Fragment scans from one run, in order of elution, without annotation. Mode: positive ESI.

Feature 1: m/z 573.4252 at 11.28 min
    573.426: I = 1000
    217.908: I = 159
    184.077: I = 124
    205.200: I = 124
    571.413: I = 122
    157.020: I = 106
    212.038: I = 106
    118.085: I = 105
    136.055: I = 105
    265.263: I = 105
    392.435: I = 105
    293.209: I = 103
    130.064: I = 101
    345.115: I = 101
    290.933: I = 99
    321.266: I = 99
    413.756: I = 99
    245.072: I = 98
    260.096: I = 98
    227.084: I = 96
    115.954: I = 92
    124.091: I = 92

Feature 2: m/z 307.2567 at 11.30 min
    109.098: I = 1000
    95.081: I = 776
    131.082: I = 594
    149.093: I = 460
    145.099: I = 414
    121.098: I = 351
    307.256: I = 349
    107.082: I = 312
    173.127: I = 264
    175.144: I = 238
    96.087: I = 217
    189.161: I = 209
    119.083: I = 202
    151.145: I = 201
    110.102: I = 194
    187.144: I = 188
    237.181: I = 186
    209.148: I = 183
    109.060: I = 175
    159.110: I = 166
    123.076: I = 165
    163.142: I = 145

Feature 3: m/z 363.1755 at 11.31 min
    174.986: I = 1000
    170.993: I = 622
    213.015: I = 593
    184.981: I = 563
    157.011: I = 516
    164.993: I = 481
    181.017: I = 476
    154.999: I = 450
    190.999: I = 426
    198.999: I = 413
    189.001: I = 410
    185.005: I = 397
    152.996: I = 376
    209.020: I = 373
    151.002: I = 357
    150.978: I = 336
    153.016: I = 333
    168.981: I = 333
    211.018: I = 328
    215.029: I = 325
    130.998: I = 312
    205.010: I = 310

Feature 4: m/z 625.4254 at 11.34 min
    622.019: I = 1000
    623.022: I = 373
    539.996: I = 145
    477.982: I = 59
    393.964: I = 46
    540.999: I = 45
    558.008: I = 45

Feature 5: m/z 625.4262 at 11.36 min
    622.019: I = 1000
    623.022: I = 485
    539.997: I = 181
    393.964: I = 82
    477.982: I = 58
    558.004: I = 55
    541.000: I = 55
    475.985: I = 48
    331.949: I = 41

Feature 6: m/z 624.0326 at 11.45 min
    622.029: I = 1000
    540.005: I = 147
    477.987: I = 61
    558.014: I = 53

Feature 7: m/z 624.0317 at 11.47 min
    622.028: I = 1000
    540.005: I = 134
    558.015: I = 55
    477.988: I = 54
    393.969: I = 44
    475.991: I = 41

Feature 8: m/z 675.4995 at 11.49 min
    675.500: I = 1000
    336.173: I = 169
    240.109: I = 92
    377.927: I = 90
    329.195: I = 85
    539.065: I = 82
    135.041: I = 79
    153.014: I = 79
    178.973: I = 79
    541.005: I = 79
    365.138: I = 78
    165.952: I = 76
    317.171: I = 75
    523.038: I = 75
    333.265: I = 73
    395.279: I = 73
    597.918: I = 73
    312.902: I = 71
    371.176: I = 71
    176.102: I = 70
    182.121: I = 70
    329.112: I = 70

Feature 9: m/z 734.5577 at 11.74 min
    184.070: I = 1000
    185.073: I = 54

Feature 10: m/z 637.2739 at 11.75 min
    581.214: I = 1000
    525.152: I = 526
    393.064: I = 435
    337.008: I = 398
    637.273: I = 348
    582.218: I = 282
    394.067: I = 140
    147.111: I = 135
    469.089: I = 122
    526.161: I = 92
    583.224: I = 86
    338.008: I = 62
    449.132: I = 59
    239.034: I = 56
    582.295: I = 55
    189.151: I = 50
    324.153: I = 46
    184.061: I = 46
    159.981: I = 43
    295.096: I = 43

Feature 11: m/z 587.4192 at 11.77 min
    587.417: I = 1000
    299.124: I = 837
    557.979: I = 128
    301.129: I = 122
    249.125: I = 100
    450.105: I = 92
    121.058: I = 87
    158.081: I = 87
    361.215: I = 82
    136.071: I = 78
    256.100: I = 77
    268.080: I = 77
    379.921: I = 77
    258.940: I = 75
    517.097: I = 75
    394.952: I = 73
    410.923: I = 71
    198.989: I = 70
    214.101: I = 70
    137.058: I = 68
    254.084: I = 68
    497.684: I = 68

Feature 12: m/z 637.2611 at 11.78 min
    581.202: I = 1000
    393.058: I = 425
    337.000: I = 424
    637.260: I = 342
    525.143: I = 336
    582.205: I = 280
    147.106: I = 112
    526.147: I = 110
    469.083: I = 93
    394.060: I = 88
    338.003: I = 66
    583.207: I = 60
    239.028: I = 53
    470.089: I = 42
    295.091: I = 40

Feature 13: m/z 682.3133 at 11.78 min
    582.204: I = 1000
    581.201: I = 790
    638.262: I = 490
    637.257: I = 461
    583.201: I = 335
    526.148: I = 246
    393.055: I = 214
    525.147: I = 207
    639.260: I = 169
    336.996: I = 167
    394.064: I = 109
    217.024: I = 106
    387.408: I = 104
    451.422: I = 93
    640.280: I = 82
    584.200: I = 78
    172.101: I = 77
    210.027: I = 77
    595.251: I = 77
    682.318: I = 77
    163.002: I = 75
    459.243: I = 73

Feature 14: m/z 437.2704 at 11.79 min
    169.014: I = 1000
    112.991: I = 965
    170.013: I = 101
    141.949: I = 78
    113.969: I = 70
    159.956: I = 68
    173.951: I = 65
    94.983: I = 64
    113.031: I = 63
    125.091: I = 63
    180.069: I = 63
    154.999: I = 62
    184.060: I = 60
    97.096: I = 59
    223.886: I = 58
    332.760: I = 57
    279.227: I = 56
    125.124: I = 55
    134.971: I = 55
    170.993: I = 55
    347.232: I = 55
    139.010: I = 54

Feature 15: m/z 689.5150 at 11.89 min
    689.514: I = 1000
    492.776: I = 66
    284.298: I = 65
    546.712: I = 65
    325.835: I = 61
    336.171: I = 61
    204.090: I = 60
    351.313: I = 59
    585.170: I = 57
    363.200: I = 56
    339.023: I = 55
    332.257: I = 54
    392.156: I = 54
    525.733: I = 53
    478.922: I = 52
    375.131: I = 50
    404.205: I = 50
    161.095: I = 49
    284.821: I = 49
    174.965: I = 48
    256.030: I = 48
    273.109: I = 48

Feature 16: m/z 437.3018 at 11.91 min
    169.025: I = 1000
    112.998: I = 566
    141.958: I = 234
    94.987: I = 178
    113.973: I = 165
    170.030: I = 154
    142.004: I = 145
    97.968: I = 100
    189.004: I = 95
    188.012: I = 94
    139.963: I = 92
    249.062: I = 76
    185.022: I = 75
    225.212: I = 75
    170.995: I = 74
    153.939: I = 73
    135.925: I = 72
    199.001: I = 72
    187.100: I = 71
    94.960: I = 70
    182.074: I = 70
    240.083: I = 70

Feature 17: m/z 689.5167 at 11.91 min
    689.515: I = 1000
    540.003: I = 50
    300.917: I = 48
    126.062: I = 45
    654.257: I = 44
    282.276: I = 42
    250.063: I = 41
    268.989: I = 41
    593.402: I = 41
    137.109: I = 40
    260.868: I = 38
    301.779: I = 38
    95.086: I = 38
    414.266: I = 36
    435.169: I = 36
    204.072: I = 35
    449.234: I = 35
    614.578: I = 35
    643.013: I = 35
    226.060: I = 34
    622.002: I = 34
    435.409: I = 33

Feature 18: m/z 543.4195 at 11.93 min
    543.424: I = 1000
    133.085: I = 111
    518.208: I = 102
    243.211: I = 101
    368.027: I = 101
    173.014: I = 99
    177.164: I = 99
    439.084: I = 96
    168.957: I = 94
    505.311: I = 94
    536.240: I = 94
    219.986: I = 93
    378.066: I = 93
    287.137: I = 88
    295.155: I = 88
    525.405: I = 88
    410.005: I = 87
    433.905: I = 87
    113.979: I = 85
    163.152: I = 85
    260.916: I = 85
    265.275: I = 85

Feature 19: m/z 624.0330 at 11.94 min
    622.029: I = 1000
    540.005: I = 143
    477.989: I = 58
    475.992: I = 49
    558.015: I = 47
    393.969: I = 44

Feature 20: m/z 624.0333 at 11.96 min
    622.029: I = 1000
    540.005: I = 139
    477.988: I = 58
    558.017: I = 53
    393.968: I = 43

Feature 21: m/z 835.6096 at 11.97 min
    835.610: I = 1000
    103.054: I = 146
    297.163: I = 126
    184.073: I = 121
    400.251: I = 121
    204.115: I = 118
    265.275: I = 118
    284.281: I = 116
    763.010: I = 110
    432.808: I = 108
    299.009: I = 107
    525.751: I = 107
    236.235: I = 105
    720.341: I = 105
    289.192: I = 103
    197.997: I = 102
    321.241: I = 102
    350.103: I = 102
    265.253: I = 100
    453.245: I = 98
    268.002: I = 95
    573.482: I = 95

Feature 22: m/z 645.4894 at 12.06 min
    645.489: I = 1000
    310.157: I = 77
    284.969: I = 76
    182.898: I = 72
    136.059: I = 65
    371.241: I = 64
    482.819: I = 63
    206.142: I = 60
    174.030: I = 59
    267.134: I = 59
    410.879: I = 59
    534.575: I = 59
    324.893: I = 58
    184.016: I = 57
    412.016: I = 57
    532.656: I = 57
    220.054: I = 56
    256.954: I = 56
    394.130: I = 56
    444.109: I = 56
    143.985: I = 55
    307.162: I = 55

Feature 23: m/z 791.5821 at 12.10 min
    791.581: I = 1000
    184.074: I = 574
    605.548: I = 565
    606.553: I = 360
    604.535: I = 212
    352.280: I = 179
    125.004: I = 133
    158.972: I = 102
    228.196: I = 102
    549.882: I = 102
    130.061: I = 99
    341.326: I = 99
    520.618: I = 98
    193.196: I = 89
    123.120: I = 87
    252.262: I = 87
    367.894: I = 87
    260.966: I = 85
    185.074: I = 84
    251.004: I = 84
    121.099: I = 82
    155.014: I = 82

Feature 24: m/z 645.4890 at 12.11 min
    645.490: I = 1000
    213.932: I = 125
    299.126: I = 91
    569.419: I = 90
    337.181: I = 79
    351.250: I = 79
    379.742: I = 79
    218.976: I = 78
    167.104: I = 77
    310.151: I = 77
    399.778: I = 77
    643.971: I = 76
    345.765: I = 74
    575.145: I = 73
    240.920: I = 72
    334.878: I = 70
    472.973: I = 70
    184.018: I = 69
    282.281: I = 68
    399.118: I = 68
    417.290: I = 68
    279.001: I = 66

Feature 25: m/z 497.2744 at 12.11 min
    497.273: I = 1000
    109.107: I = 890
    184.074: I = 830
    244.960: I = 670
    134.976: I = 650
    184.890: I = 650
    261.832: I = 640
    370.674: I = 640
    150.132: I = 620
    442.219: I = 620
    243.053: I = 610
    268.946: I = 600
    223.990: I = 590
    302.972: I = 590
    357.709: I = 590
    115.964: I = 570
    238.083: I = 560
    199.139: I = 550
    366.701: I = 540
    438.859: I = 540
    441.211: I = 530
    228.938: I = 520

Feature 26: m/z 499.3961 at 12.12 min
    499.398: I = 1000
    497.272: I = 170
    441.239: I = 115
    444.817: I = 115
    127.977: I = 103
    148.972: I = 98
    247.074: I = 97
    209.930: I = 95
    477.258: I = 95
    284.107: I = 94
    225.093: I = 89
    95.082: I = 88
    183.062: I = 88
    312.192: I = 85
    156.959: I = 83
    377.989: I = 83
    461.399: I = 83
    241.880: I = 81
    326.981: I = 81
    333.999: I = 81
    404.697: I = 81
    327.085: I = 79

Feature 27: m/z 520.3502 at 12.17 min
    363.168: I = 1000
    254.925: I = 664
    438.128: I = 652
    251.044: I = 545
    296.958: I = 394
    314.009: I = 385
    250.929: I = 373
    321.006: I = 373
    307.106: I = 365
    235.943: I = 353
    252.138: I = 340
    280.978: I = 336
    308.007: I = 307
    309.968: I = 307
    423.116: I = 299
    243.098: I = 295
    132.079: I = 287
    419.234: I = 287
    340.182: I = 283
    287.961: I = 275
    458.150: I = 275
    316.037: I = 271

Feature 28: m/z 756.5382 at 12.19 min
    184.070: I = 1000
    146.979: I = 298
    551.496: I = 119
    573.477: I = 113
    756.542: I = 104
    697.469: I = 95
    698.468: I = 65
    574.477: I = 54

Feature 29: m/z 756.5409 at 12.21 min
    184.070: I = 1000
    146.979: I = 234
    756.538: I = 151
    573.477: I = 126
    697.469: I = 83
    698.468: I = 72
    574.481: I = 65
    124.996: I = 58
    551.492: I = 51
    552.496: I = 49

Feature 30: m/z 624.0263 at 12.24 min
    622.022: I = 1000
    540.000: I = 116
    477.984: I = 62
    558.009: I = 44

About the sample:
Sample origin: Homo sapiens
Mass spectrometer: maXis
Preparation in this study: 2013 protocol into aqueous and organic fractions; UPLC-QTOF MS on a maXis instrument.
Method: aqueous extract, maXis
Material: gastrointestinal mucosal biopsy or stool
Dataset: Human dataset
Repository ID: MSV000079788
